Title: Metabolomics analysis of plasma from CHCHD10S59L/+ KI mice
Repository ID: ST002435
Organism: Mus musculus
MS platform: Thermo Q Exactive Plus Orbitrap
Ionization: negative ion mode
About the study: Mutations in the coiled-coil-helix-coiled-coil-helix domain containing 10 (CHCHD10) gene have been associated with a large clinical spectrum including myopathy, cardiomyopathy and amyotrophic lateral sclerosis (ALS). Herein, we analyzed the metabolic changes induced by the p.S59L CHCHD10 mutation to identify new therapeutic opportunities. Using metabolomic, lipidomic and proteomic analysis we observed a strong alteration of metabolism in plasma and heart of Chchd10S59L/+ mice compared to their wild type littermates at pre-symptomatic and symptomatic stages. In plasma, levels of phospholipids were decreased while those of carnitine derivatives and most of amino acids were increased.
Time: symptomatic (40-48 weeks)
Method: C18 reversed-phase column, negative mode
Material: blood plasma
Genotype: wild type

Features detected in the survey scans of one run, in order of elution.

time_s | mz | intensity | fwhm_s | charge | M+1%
941 | 337.312 | 2.1e5 | 2 | 1 | 24
944 | 621.438 | 7.3e5 | 2 | 1 | 37
944 | 385.315 | 1.1e6 | 7 | 1 | 22
946 | 146.960 | 4.6e5 | 35 | - | -
946 | 802.562 | 3.1e5 | 68 | - | -
947 | 115.932 | 2.7e5 | 5 | - | -
947 | 842.557 | 5.0e5 | 13 | 1 | 49
947 | 114.989 | 2.2e5 | 3 | - | -
948 | 89.023 | 7.0e5 | 22 | - | -
949 | 362.238 | 2.9e5 | 28 | - | -
950 | 499.294 | 2.7e5 | 15 | - | -
950 | 114.989 | 1.9e5 | 3 | - | -
951 | 84.989 | 9.7e5 | 1 | - | -
951 | 848.595 | 2.1e5 | 5 | - | -
951 | 100.932 | 4.3e5 | 6 | - | -
952 | 847.591 | 4.6e5 | 7 | - | -
953 | 114.989 | 2.0e5 | 2 | - | -
953 | 846.588 | 8.6e5 | 7 | - | -
953 | 97.930 | 2.0e5 | 1 | - | -
953 | 498.290 | 8.8e5 | 16 | - | -
955 | 187.097 | 3.0e5 | 2 | 1 | 11
956 | 114.933 | 4.0e5 | 2 | - | -
956 | 102.956 | 3.9e5 | 24 | - | -
958 | 744.564 | 2.9e5 | 2 | 1 | 43
958 | 97.930 | 2.2e5 | 17 | - | -
959 | 819.560 | 3.6e5 | 18 | - | -
960 | 114.933 | 4.1e5 | 10 | - | -
961 | 405.193 | 2.7e5 | 25 | - | -
961 | 146.923 | 2.0e5 | 8 | - | -
963 | 338.209 | 3.8e5 | 33 | - | -
963 | 745.552 | 8.0e5 | 8 | 1 | 47
964 | 146.960 | 4.7e5 | 7 | - | -
964 | 115.907 | 2.6e5 | 3 | - | -
965 | 90.932 | 4.8e5 | 35 | - | -
967 | 89.023 | 4.7e5 | 1 | - | -
969 | 844.572 | 1.0e6 | 13 | 1 | 46
970 | 733.552 | 2.1e5 | 10 | - | -
970 | 114.989 | 2.0e5 | 10 | - | -
970 | 537.386 | 1.9e5 | 22 | 1 | 29
971 | 84.989 | 3.2e5 | 13 | - | -
